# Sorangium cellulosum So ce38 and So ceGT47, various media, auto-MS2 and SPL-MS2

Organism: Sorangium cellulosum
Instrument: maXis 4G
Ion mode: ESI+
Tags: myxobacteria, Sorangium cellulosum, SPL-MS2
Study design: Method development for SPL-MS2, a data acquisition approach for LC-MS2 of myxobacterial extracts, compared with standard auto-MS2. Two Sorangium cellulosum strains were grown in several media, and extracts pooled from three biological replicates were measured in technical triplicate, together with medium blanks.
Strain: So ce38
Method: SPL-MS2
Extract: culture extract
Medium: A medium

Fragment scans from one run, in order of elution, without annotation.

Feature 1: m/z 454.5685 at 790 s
<Mz>348.2164 341.1808 340.2284 327.2183 326.2171 325.2133 303.2357 297.1804 284.1640 283.1697 152.0691</Mz>
<h>9 16 8 12 16 100 11 10 9 7 8</h>

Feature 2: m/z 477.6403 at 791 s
<Mz>305.2423 304.2353 303.2317 263.2004 189.1633 176.1517 175.1477 156.1026 147.1187</Mz>
<h>5 29 100 4 5 5 16 5 9</h>

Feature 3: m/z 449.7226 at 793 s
<Mz>341.1769 304.2357 303.2328 286.2219 263.2005 233.1524 217.1584 209.0876 207.1374 175.1490</Mz>
<h>7 22 100 4 5 4 3 3 3 7</h>

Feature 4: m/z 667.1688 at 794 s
<Mz>599.3359 477.3666 470.2558 460.2697 455.2946 454.2924 452.2838 451.7849 451.2845 449.3347 434.3134 433.3141 432.3113 341.1775 304.2344 303.2318</Mz>
<h>3 3 4 2 3 9 2 4 9 3 3 23 100 4 3 11</h>

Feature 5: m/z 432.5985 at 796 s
<Mz>305.2368 304.2349 303.2318 285.2206 267.2111 263.2001 261.1847 247.1692 229.1945 195.1380 189.1633 188.1556 187.1480 176.1519 175.1486 173.1326 161.1338 156.1035 147.1183</Mz>
<h>2 24 100 4 2 3 2 2 4 4 5 2 4 3 17 2 2 5 4</h>

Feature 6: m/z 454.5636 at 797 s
<Mz>327.2214 326.2184 325.2130 284.1627</Mz>
<h>11 22 100 20</h>

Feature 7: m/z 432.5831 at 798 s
<Mz>304.2354 303.2323 227.1802 175.1478 156.1017</Mz>
<h>25 100 6 8 6</h>

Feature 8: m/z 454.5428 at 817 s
<Mz>325.2135</Mz>
<h>100</h>

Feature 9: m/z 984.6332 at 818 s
<Mz>886.5993 885.5880 881.6479 880.6419 744.6287 496.3260 495.3252 462.3151 456.2971 455.2964 454.2921 434.3190 433.3111 432.3116 304.2354 303.2321</Mz>
<h>3 7 3 5 2 3 9 2 9 29 100 3 8 26 4 8</h>

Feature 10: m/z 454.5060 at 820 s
<Mz>340.2238 325.2138</Mz>
<h>17 100</h>

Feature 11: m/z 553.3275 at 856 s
<Mz>553.3273 536.3179 535.3140 399.2256</Mz>
<h>100 13 11 5</h>

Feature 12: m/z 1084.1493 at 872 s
<Mz>556.3392 555.3344 554.3306 553.3275 536.3225 535.3163 510.3389 509.3352 492.3330 491.3269</Mz>
<h>3 10 54 100 3 10 3 3 5 11</h>

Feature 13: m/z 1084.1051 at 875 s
<Mz>556.3339 555.3332 554.3305 553.3282 536.3199 535.3168 509.3378 492.3290 491.3275</Mz>
<h>2 9 38 100 5 10 3 4 11</h>

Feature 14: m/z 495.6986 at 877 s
<Mz>435.3046 401.2478 382.2622 381.2558 343.2390 341.2278 307.1684 303.2091 295.1689 293.1538 289.1947 275.1790 273.1628 261.1632 259.1477 251.1784 249.1633 248.1536 247.1475 245.1338 235.1477 233.1329 225.1634 223.1479 222.1356 221.1320 219.1168 211.1495 209.1327 207.1168 199.1479 197.1319 195.1170 193.1015 183.1166 181.1000</Mz>
<h>56 48 43 46 43 52 41 55 38 49 45 45 37 85 82 41 54 50 93 61 100 65 63 87 39 66 74 45 78 70 42 53 76 56 42 38</h>

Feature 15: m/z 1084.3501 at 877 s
<Mz>555.3348 554.3312 553.3279 536.3201 535.3165 509.3363 492.3296 491.3268</Mz>
<h>7 42 100 3 9 4 6 15</h>

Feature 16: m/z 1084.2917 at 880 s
<Mz>556.3348 555.3331 554.3306 553.3275 536.3248 535.3175 510.3393 509.3338 493.3372 492.3316 491.3268</Mz>
<h>3 10 47 100 7 6 3 8 2 5 11</h>

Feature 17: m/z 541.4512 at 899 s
<Mz>541.4506 337.2646</Mz>
<h>100 2</h>

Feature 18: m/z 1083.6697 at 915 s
<Mz>1083.6648 1073.9846 832.5742 805.4787 727.5377 701.5361 700.5184 576.4037 555.3388 554.3303 553.3272 551.3142 536.3255 535.3157 517.3039 509.3364 492.3331 491.3293 473.3182 439.2601</Mz>
<h>3 3 4 2 4 3 3 3 8 30 100 5 4 10 3 5 6 15 4 3</h>

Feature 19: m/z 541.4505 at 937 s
<Mz>541.4506</Mz>
<h>100</h>

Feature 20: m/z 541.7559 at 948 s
<Mz>349.2617 338.2694 337.2647 200.1309</Mz>
<h>34 42 100 21</h>

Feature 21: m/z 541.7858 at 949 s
<Mz>349.2622 338.2656 337.2625 336.2573 201.1335 200.1302</Mz>
<h>9 20 100 9 7 12</h>

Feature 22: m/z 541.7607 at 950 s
<Mz>349.2642 338.2657 337.2632 282.2785 205.1934 200.1304 199.1233</Mz>
<h>12 11 100 5 5 16 7</h>

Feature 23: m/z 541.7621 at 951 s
<Mz>349.2634 338.2655 337.2636 336.2526 200.1311 199.1217</Mz>
<h>5 30 100 4 18 6</h>

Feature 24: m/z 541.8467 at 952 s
<Mz>353.2650 339.2710 338.2669 337.2634 205.1956 200.1312</Mz>
<h>4 3 18 100 4 13</h>

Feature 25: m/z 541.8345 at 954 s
<Mz>339.2697 338.2664 337.2638 281.2012 201.1340 200.1303</Mz>
<h>4 20 100 3 2 13</h>

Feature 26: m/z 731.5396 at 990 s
<Mz>729.5541 711.5407 668.5023 661.5328 660.5338 592.5031 591.4965 590.5400 589.5378 588.5328 587.5211 574.4897 573.4843 572.5298 571.5258 570.5219 561.5208 559.5072 555.4747 553.5171 552.5145 491.4063 364.3221 363.3102 362.3059 344.2948 337.2730 308.2601 306.2793 305.3029 304.2990 302.2845 292.2621 287.2737 285.2584 255.2321</Mz>
<h>7 6 7 7 12 11 17 14 49 100 16 6 9 7 31 47 8 6 5 10 15 5 9 7 29 13 10 5 5 6 27 8 11 8 12 6</h>

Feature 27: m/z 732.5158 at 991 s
<Mz>730.5550 729.5538 728.5409 711.5416 700.5318 669.4938 661.5360 660.5328 650.4911 636.5361 592.4964 591.4952 590.5427 589.5363 588.5330 573.4883 571.5269 570.5215 562.5292 561.5208 553.5153 552.5123 491.4098 475.4149 364.3173 363.3051 362.3036 344.2953 337.2746 305.3005 304.2997 292.2647 287.2709 285.2565 255.2321 219.2112</Mz>
<h>6 13 7 9 7 6 11 30 6 7 13 26 15 66 100 17 35 52 13 18 8 20 8 5 9 11 23 9 7 11 34 6 11 8 8 7</h>

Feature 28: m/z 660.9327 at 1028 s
<Mz>650.5084 636.5333 619.4935 618.4919 617.4880 521.4937 519.5140 420.2910 396.2576 395.2560 298.2822 297.2798 281.2831 280.2717 279.2680 264.2779 263.2722 261.2579 221.2252 179.1797 173.0199 167.1753</Mz>
<h>7 6 15 42 100 7 5 6 12 36 7 14 9 8 37 7 14 12 8 8 9 6</h>

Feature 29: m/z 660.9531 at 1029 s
<Mz>650.5121 636.5318 619.4929 618.4916 617.4894 521.4943 396.2578 395.2541 377.2444 297.2789 281.2842 280.2715 279.2693 263.2724 261.2571 223.2411 221.2285 193.1969 180.0424 179.1838 173.0216</Mz>
<h>6 6 8 40 100 8 7 30 8 13 12 11 29 7 12 7 6 7 6 7 8</h>

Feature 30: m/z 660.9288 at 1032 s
<Mz>651.5156 650.5085 637.5328 636.5347 619.4983 618.4911 617.4892 521.4932 519.5126 396.2580 395.2563 297.2804 281.2837 280.2720 279.2683 264.2752 263.2731 261.2572 181.0452 173.0203 155.0105</Mz>
<h>7 7 6 6 10 43 100 8 6 10 37 9 7 8 45 6 10 7 6 12 8</h>
